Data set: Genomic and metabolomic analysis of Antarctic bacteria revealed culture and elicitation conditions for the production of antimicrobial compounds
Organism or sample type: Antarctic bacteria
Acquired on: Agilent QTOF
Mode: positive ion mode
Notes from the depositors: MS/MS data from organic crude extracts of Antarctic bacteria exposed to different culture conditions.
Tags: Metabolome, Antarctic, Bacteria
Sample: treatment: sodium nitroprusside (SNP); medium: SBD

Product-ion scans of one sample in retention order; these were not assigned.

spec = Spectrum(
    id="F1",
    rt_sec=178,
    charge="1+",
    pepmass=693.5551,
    peakList={119.8376: 1, 310.2780: 2, 554.1255: 1, 599.8926: 1, 693.5612: 100}
)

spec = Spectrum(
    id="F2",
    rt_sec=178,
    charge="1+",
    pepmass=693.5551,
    peakList={519.2713: 1, 521.2354: 1, 525.2521: 1, 561.3708: 1, 567.3005: 1, 631.1960: 1, 652.6037: 1, 691.8668: 1, 693.5633: 100}
)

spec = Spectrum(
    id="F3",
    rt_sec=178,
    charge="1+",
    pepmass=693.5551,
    peakList={81.0331: 2, 265.1001: 2, 353.3048: 1, 364.3211: 2, 435.2466: 2, 455.3327: 2, 477.1178: 5, 591.4079: 4, 611.2953: 3, 612.2310: 2, 627.8768: 1, 637.3331: 3, 676.3206: 1, 688.1517: 3, 690.6304: 1, 693.5609: 100}
)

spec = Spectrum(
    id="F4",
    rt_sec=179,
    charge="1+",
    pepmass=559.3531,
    peakList={101.0722: 69, 157.1202: 100, 181.1220: 20, 279.1537: 11, 387.2490: 63, 395.2023: 60, 397.8222: 22, 543.0131: 26, 556.9064: 38, 557.4775: 64}
)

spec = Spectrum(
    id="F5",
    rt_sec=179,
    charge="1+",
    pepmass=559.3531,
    peakList={166.1621: 100, 201.0630: 47, 268.1163: 88, 376.2515: 48, 410.3323: 44, 411.3107: 65, 546.3892: 65, 556.3214: 45}
)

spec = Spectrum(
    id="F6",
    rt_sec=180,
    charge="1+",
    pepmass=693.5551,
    peakList={405.2533: 2, 478.2961: 2, 517.3414: 2, 619.1760: 5, 675.4481: 2, 688.0302: 3, 690.6503: 1, 693.5613: 100}
)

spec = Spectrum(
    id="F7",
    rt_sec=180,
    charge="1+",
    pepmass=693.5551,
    peakList={60.0531: 5, 71.0834: 8, 87.0444: 6, 108.0830: 16, 133.0592: 5, 133.0827: 8, 140.0731: 6, 311.2893: 6, 331.0750: 7, 333.2728: 5, 400.9810: 6, 413.0625: 4, 437.2101: 5, 479.2797: 9, 491.2993: 6, 508.0555: 6, 575.3760: 4, 580.5216: 8, 587.3740: 5, 621.3422: 5, 651.3962: 6, 693.5623: 100}
)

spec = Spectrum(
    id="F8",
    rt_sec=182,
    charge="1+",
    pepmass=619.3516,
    peakList={153.0937: 62, 262.3214: 13, 410.3023: 83, 413.7760: 66, 445.3080: 100, 481.2373: 92, 535.3495: 65, 553.3511: 52}
)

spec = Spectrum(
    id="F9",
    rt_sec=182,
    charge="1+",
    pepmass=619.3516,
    peakList={171.0970: 7, 218.9220: 5, 224.8680: 2, 267.0009: 4, 283.0270: 8, 317.2480: 2, 403.3076: 2, 467.2154: 2, 531.2151: 2, 553.3635: 4, 560.4247: 7, 564.4564: 2, 583.3972: 4, 619.3604: 100}
)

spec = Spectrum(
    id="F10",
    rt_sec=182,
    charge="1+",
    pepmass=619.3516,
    peakList={62.9805: 47, 154.0795: 30, 158.1007: 27, 266.9902: 100, 295.2324: 37, 301.1192: 14, 302.1044: 31, 327.2412: 24, 329.2082: 26, 329.2330: 19, 339.2682: 23, 401.6789: 30, 419.2890: 24, 479.2363: 15, 505.1540: 16, 528.3495: 31, 530.4803: 14, 547.3580: 22, 564.3534: 20, 565.2603: 24, 568.4124: 22, 602.3772: 14}
)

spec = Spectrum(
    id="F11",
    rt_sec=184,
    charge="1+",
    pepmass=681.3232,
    peakList={515.2769: 1, 516.2993: 2, 589.3008: 1, 628.1999: 1, 663.3019: 4, 665.2959: 1, 677.6068: 2, 681.3280: 100}
)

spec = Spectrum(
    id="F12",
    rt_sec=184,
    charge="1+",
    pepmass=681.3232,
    peakList={87.0440: 21, 111.1159: 12, 154.0841: 8, 189.0337: 17, 275.1930: 10, 301.2038: 11, 307.2788: 19, 426.2198: 11, 515.2763: 34, 516.2825: 8, 517.2689: 7, 589.2939: 36, 589.6044: 7, 590.2981: 33, 591.2877: 18, 640.9191: 5, 663.3143: 41, 664.3159: 39, 665.3167: 37, 666.3132: 5, 667.3395: 10, 681.3267: 100}
)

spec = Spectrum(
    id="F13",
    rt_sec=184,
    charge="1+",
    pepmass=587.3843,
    peakList={299.1473: 2, 587.3905: 100}
)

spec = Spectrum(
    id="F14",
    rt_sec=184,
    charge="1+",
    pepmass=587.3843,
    peakList={99.1188: 4, 251.1851: 3, 349.2372: 5, 447.2456: 3, 587.3918: 100}
)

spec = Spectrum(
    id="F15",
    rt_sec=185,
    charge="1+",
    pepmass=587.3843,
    peakList={143.0333: 27, 189.0611: 10, 197.1198: 10, 278.1256: 16, 310.3084: 16, 320.0813: 31, 348.2979: 14, 369.2627: 21, 453.3071: 20, 456.3219: 6, 569.3950: 6, 584.3936: 9, 585.3051: 7, 587.3887: 100}
)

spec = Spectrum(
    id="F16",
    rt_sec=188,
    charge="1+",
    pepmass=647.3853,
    peakList={263.1270: 4, 270.2537: 3, 409.2312: 11, 435.3185: 5, 500.3770: 4, 513.0182: 15, 643.5010: 2, 644.0562: 2, 647.3867: 100}
)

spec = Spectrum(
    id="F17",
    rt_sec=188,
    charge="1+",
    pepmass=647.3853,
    peakList={79.0147: 11, 95.0497: 2, 99.0443: 6, 120.0882: 6, 157.0651: 11, 263.1310: 8, 264.1397: 5, 285.1136: 2, 307.1517: 5, 313.2688: 3, 407.2044: 8, 409.2234: 6, 411.2264: 7, 447.3769: 5, 513.3164: 9, 514.3187: 13, 556.4182: 13, 558.4236: 3, 629.5014: 3, 647.3947: 100}
)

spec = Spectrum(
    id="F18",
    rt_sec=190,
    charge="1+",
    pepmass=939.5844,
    peakList={657.4536: 14, 807.4617: 3, 936.1146: 7, 939.5930: 100}
)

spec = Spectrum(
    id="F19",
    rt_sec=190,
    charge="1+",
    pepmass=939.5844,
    peakList={275.0785: 4, 401.7714: 11, 408.0355: 10, 487.3831: 10, 631.3845: 6, 657.4795: 3, 669.1731: 3, 805.3998: 2, 806.4991: 5, 934.6990: 4, 937.0988: 4, 939.5979: 100}
)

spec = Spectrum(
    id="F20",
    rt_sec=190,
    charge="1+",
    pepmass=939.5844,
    peakList={133.1105: 14, 200.1012: 21, 401.1252: 14, 449.3186: 15, 627.4635: 8, 645.3907: 4, 657.4657: 34, 657.4974: 29, 658.4853: 8, 659.8260: 5, 675.4627: 11, 685.5300: 11, 711.3836: 5, 897.5988: 8, 903.5032: 2, 923.7882: 9, 935.2579: 5, 939.5867: 100}
)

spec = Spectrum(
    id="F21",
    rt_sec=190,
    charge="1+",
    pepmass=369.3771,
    peakList={74.0436: 10, 95.0837: 22, 98.1046: 5, 324.3234: 100, 325.3425: 8, 356.0604: 17}
)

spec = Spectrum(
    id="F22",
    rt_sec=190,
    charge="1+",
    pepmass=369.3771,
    peakList={57.0663: 5, 69.0726: 3, 71.0862: 3, 86.0952: 2, 87.0995: 3, 89.0593: 2, 324.3256: 100, 325.3269: 28, 326.3253: 3, 369.3810: 62}
)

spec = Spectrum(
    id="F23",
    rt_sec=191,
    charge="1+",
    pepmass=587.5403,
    peakList={587.3115: 1, 587.3797: 1, 587.5488: 100, 587.6741: 1, 587.9675: 1}
)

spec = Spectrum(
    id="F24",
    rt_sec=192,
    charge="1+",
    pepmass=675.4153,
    peakList={675.4245: 100}
)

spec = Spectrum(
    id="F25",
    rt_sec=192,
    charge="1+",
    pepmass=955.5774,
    peakList={431.2737: 8, 620.3807: 8, 927.7009: 5, 951.0381: 6, 951.5289: 8, 955.5898: 100}
)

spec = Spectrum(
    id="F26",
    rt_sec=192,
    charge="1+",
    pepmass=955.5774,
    peakList={524.3665: 16, 675.4302: 6, 828.3370: 7, 955.5860: 100}
)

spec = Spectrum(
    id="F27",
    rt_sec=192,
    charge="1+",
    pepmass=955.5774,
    peakList={59.0465: 55, 285.2349: 21, 301.8201: 7, 563.3758: 10, 605.4774: 10, 658.4860: 16, 675.4032: 5, 777.5893: 6, 815.6378: 7, 855.4752: 13, 855.6673: 16, 955.5848: 100}
)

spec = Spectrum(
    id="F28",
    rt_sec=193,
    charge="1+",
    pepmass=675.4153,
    peakList={630.4308: 4, 675.4234: 100}
)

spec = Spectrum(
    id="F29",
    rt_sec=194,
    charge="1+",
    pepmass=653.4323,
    peakList={105.0669: 4, 119.0852: 100, 120.0870: 19, 127.0351: 5, 169.0984: 2, 239.2366: 2, 240.2424: 4, 297.2791: 2, 373.0329: 2, 413.3304: 3, 418.0356: 3, 611.4318: 3, 653.4379: 3}
)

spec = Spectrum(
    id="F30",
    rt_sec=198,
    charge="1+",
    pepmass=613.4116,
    peakList={187.0840: 71, 261.2491: 27, 365.4113: 100, 370.8058: 54}
)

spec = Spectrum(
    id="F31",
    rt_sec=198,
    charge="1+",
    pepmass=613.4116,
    peakList={156.1070: 2, 157.0938: 2, 341.2979: 1, 373.2748: 2, 597.2963: 2, 613.4182: 100}
)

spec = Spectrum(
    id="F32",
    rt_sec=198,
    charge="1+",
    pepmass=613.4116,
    peakList={97.1020: 29, 161.0942: 4, 253.0900: 25, 268.1281: 35, 281.1355: 24, 402.1693: 41, 415.1980: 13, 479.3605: 100, 481.3800: 48, 521.3571: 15, 522.5535: 6}
)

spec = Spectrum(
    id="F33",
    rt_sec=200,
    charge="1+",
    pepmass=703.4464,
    peakList={703.4568: 100, 703.5791: 1}
)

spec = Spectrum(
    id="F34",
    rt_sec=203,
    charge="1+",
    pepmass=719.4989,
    peakList={435.2289: 14, 436.2574: 1, 453.2548: 2, 504.9591: 1, 581.2205: 1, 712.1960: 1, 719.5051: 100}
)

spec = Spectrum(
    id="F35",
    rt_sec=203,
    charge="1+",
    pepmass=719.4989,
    peakList={347.2195: 2, 435.2336: 75, 436.2336: 21, 453.2440: 4, 680.4643: 3, 719.5086: 100}
)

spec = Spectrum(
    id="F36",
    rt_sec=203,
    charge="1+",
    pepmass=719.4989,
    peakList={71.0822: 2, 193.1212: 5, 430.9222: 2, 435.2351: 100, 436.2381: 19, 437.2390: 4, 453.2468: 7}
)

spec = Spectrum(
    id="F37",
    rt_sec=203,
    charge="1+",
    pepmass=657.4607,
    peakList={176.1671: 1, 603.4184: 1, 624.5015: 1, 653.5758: 1, 657.4689: 100}
)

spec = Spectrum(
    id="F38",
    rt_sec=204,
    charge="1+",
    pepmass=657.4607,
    peakList={71.0887: 2, 89.0621: 1, 109.0282: 1, 261.1177: 1, 317.1761: 2, 367.2502: 1, 415.3045: 1, 573.4042: 1, 601.4152: 1, 602.4073: 1, 613.4589: 1, 655.4423: 1, 657.4692: 100}
)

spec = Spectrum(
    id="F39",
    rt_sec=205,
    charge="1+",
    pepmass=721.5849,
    peakList={717.2259: 1, 721.5957: 100}
)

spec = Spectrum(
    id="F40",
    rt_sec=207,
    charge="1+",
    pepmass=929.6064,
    peakList={780.9325: 1, 924.9590: 1, 929.6190: 100}
)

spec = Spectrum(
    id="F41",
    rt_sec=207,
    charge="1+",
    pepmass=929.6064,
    peakList={929.6177: 100}
)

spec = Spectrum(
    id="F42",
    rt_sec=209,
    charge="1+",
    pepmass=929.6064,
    peakList={57.0349: 3, 175.1311: 1, 744.8397: 1, 859.8705: 1, 883.5547: 1, 885.2712: 1, 913.7163: 1, 926.6175: 1, 927.4282: 1, 929.6155: 100}
)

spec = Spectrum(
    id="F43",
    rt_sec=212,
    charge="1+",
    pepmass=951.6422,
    peakList={231.1710: 1, 378.2260: 1, 599.7149: 1, 618.7167: 1, 695.4169: 7, 696.4126: 1, 714.4127: 1, 788.6245: 1, 945.0881: 1, 947.6086: 1, 951.6526: 100}
)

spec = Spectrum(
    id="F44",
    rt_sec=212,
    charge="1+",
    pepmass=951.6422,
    peakList={59.0471: 3, 87.0430: 4, 695.4134: 100, 696.4149: 42, 697.4153: 7, 698.4185: 2, 713.4269: 4, 951.6465: 18}
)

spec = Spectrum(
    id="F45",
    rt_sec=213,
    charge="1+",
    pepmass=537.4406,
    peakList={85.1065: 2, 154.0794: 2, 207.1817: 2, 227.1765: 1, 255.1411: 1, 281.2944: 3, 281.9921: 1, 282.2768: 2, 282.3104: 2, 283.2735: 1, 427.3121: 1, 491.2284: 2, 520.3852: 1, 522.4749: 1, 530.7665: 1, 534.6052: 1, 537.4472: 100}
)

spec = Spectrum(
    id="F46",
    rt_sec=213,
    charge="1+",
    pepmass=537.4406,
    peakList={85.1064: 5, 158.9669: 3, 171.0960: 5, 174.0265: 7, 282.2776: 31, 282.7296: 1, 283.2824: 5, 284.2900: 3, 355.3412: 1, 425.4496: 3, 477.7232: 7, 518.4210: 2, 522.3914: 3, 535.5009: 1, 537.4486: 100}
)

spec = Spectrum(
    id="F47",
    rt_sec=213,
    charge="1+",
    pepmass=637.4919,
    peakList={90.0644: 16, 117.0954: 3, 174.0390: 14, 221.1620: 5, 269.2384: 18, 333.1024: 5, 365.2252: 4, 380.0964: 3, 415.3114: 9, 454.4060: 7, 467.1815: 22, 469.9324: 8, 502.9276: 9, 552.5341: 11, 585.1743: 9, 635.8776: 4, 637.4977: 100}
)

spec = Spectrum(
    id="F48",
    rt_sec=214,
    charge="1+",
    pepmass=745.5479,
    peakList={193.1194: 1, 227.0878: 1, 359.3085: 1, 371.1009: 3, 435.2229: 3, 436.2354: 1, 461.2619: 1, 489.3133: 2, 505.0987: 1, 609.9481: 3, 611.0464: 1, 635.2037: 1, 702.4022: 1, 745.5573: 100}
)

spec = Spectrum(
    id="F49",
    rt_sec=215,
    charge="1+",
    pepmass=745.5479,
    peakList={111.1164: 2, 140.0634: 1, 155.1107: 2, 334.2079: 2, 367.2897: 1, 375.3336: 2, 435.2300: 5, 436.2499: 1, 659.4443: 2, 690.4122: 1, 713.5622: 1, 731.5657: 1, 742.2003: 1, 745.5576: 100}
)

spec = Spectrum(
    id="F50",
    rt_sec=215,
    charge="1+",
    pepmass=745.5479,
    peakList={85.0644: 2, 95.0863: 4, 133.1060: 4, 163.1134: 2, 183.1029: 2, 234.9341: 3, 257.1936: 3, 290.2042: 5, 350.2737: 2, 364.0685: 2, 384.2628: 2, 409.2755: 3, 410.3435: 2, 435.2312: 26, 436.2386: 7, 453.2447: 3, 453.3015: 5, 489.3094: 4, 497.3420: 2, 551.5175: 2, 729.7855: 3, 745.5542: 100}
)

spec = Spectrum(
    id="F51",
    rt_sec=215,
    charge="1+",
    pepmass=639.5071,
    peakList={284.2607: 3, 312.3026: 3, 328.3171: 3, 369.4192: 6, 520.4517: 2, 636.0593: 3, 639.5139: 100}
)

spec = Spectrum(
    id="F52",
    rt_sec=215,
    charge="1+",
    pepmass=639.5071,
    peakList={57.0722: 15, 133.0878: 7, 152.0510: 6, 179.1260: 10, 270.2481: 8, 283.2570: 25, 284.2160: 2, 284.2669: 13, 299.2492: 8, 345.0137: 16, 425.3342: 8, 529.2347: 7, 551.5010: 3, 575.3762: 4, 597.4390: 16, 616.9687: 21, 637.1569: 15, 639.5155: 100}
)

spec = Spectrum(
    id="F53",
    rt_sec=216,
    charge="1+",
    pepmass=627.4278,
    peakList={224.2258: 1, 341.0139: 1, 394.2929: 1, 402.1935: 2, 493.3787: 1, 501.4579: 2, 594.5012: 1, 612.4751: 1, 623.8053: 1, 627.4342: 100}
)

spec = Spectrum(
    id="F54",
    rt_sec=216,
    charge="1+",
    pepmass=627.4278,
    peakList={55.0549: 8, 57.0355: 2, 58.0388: 4, 111.0411: 5, 121.1065: 3, 133.0869: 3, 147.0868: 3, 151.1452: 3, 254.1092: 3, 266.1146: 3, 282.1424: 3, 296.1487: 5, 349.3510: 5, 407.2668: 4, 425.0918: 3, 461.3136: 4, 493.3834: 9, 494.3704: 6, 527.3463: 2, 535.3923: 4, 585.4007: 2, 627.4348: 100}
)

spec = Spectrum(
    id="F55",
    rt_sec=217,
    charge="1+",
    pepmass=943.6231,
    peakList={781.5665: 1, 943.6342: 100}
)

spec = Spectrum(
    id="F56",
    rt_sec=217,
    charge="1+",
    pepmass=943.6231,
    peakList={458.3634: 1, 489.4007: 1, 599.3439: 1, 759.6063: 1, 807.5208: 1, 938.0610: 1, 943.6345: 100}
)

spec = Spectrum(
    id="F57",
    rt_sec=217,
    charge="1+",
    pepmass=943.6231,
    peakList={113.0237: 1, 176.1076: 1, 437.3018: 1, 673.4402: 2, 702.9940: 1, 743.5512: 1, 781.5756: 2, 781.5948: 2, 832.6038: 2, 939.7364: 1, 943.6342: 100}
)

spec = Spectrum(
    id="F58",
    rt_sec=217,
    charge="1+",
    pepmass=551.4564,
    peakList={551.3505: 1, 551.4640: 100, 551.6324: 3, 551.9223: 1}
)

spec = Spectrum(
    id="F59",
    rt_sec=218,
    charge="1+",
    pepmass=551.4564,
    peakList={57.0690: 94, 60.0425: 65, 73.0294: 65, 85.1005: 100, 204.1440: 29, 289.1757: 97, 299.3453: 50, 382.3041: 39, 444.2230: 40, 480.4542: 87, 548.1853: 32}
)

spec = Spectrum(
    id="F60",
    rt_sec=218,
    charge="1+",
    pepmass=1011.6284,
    peakList={371.0122: 10, 727.3970: 50, 727.4353: 30, 728.3919: 21, 728.4152: 14, 745.4054: 12, 943.6265: 100, 943.9492: 6, 944.6378: 65, 945.3091: 8, 945.6297: 22, 945.6915: 12, 945.7490: 11, 965.6061: 31, 966.6017: 18, 967.5920: 16, 967.6196: 10, 1005.3325: 14, 1006.2536: 6, 1008.4261: 7}
)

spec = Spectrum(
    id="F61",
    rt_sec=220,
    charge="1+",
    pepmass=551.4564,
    peakList={83.0821: 23, 133.0833: 17, 199.1380: 8, 222.1202: 12, 239.2355: 10, 300.3522: 14, 534.4705: 4, 534.5594: 5, 551.4592: 100}
)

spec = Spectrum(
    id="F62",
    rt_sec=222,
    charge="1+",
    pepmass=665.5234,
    peakList={98.9842: 2, 297.2731: 3, 310.9172: 1, 359.0688: 1, 366.8853: 1, 510.2481: 1, 553.3197: 1, 665.5323: 100}
)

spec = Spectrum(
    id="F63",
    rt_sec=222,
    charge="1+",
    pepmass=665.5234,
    peakList={85.0993: 2, 177.1601: 1, 283.2668: 1, 297.2786: 7, 298.2820: 3, 552.3135: 1, 553.3623: 1, 554.3469: 1, 593.3558: 2, 605.8433: 1, 609.3806: 1, 625.1358: 1, 661.7953: 1, 665.5302: 100}
)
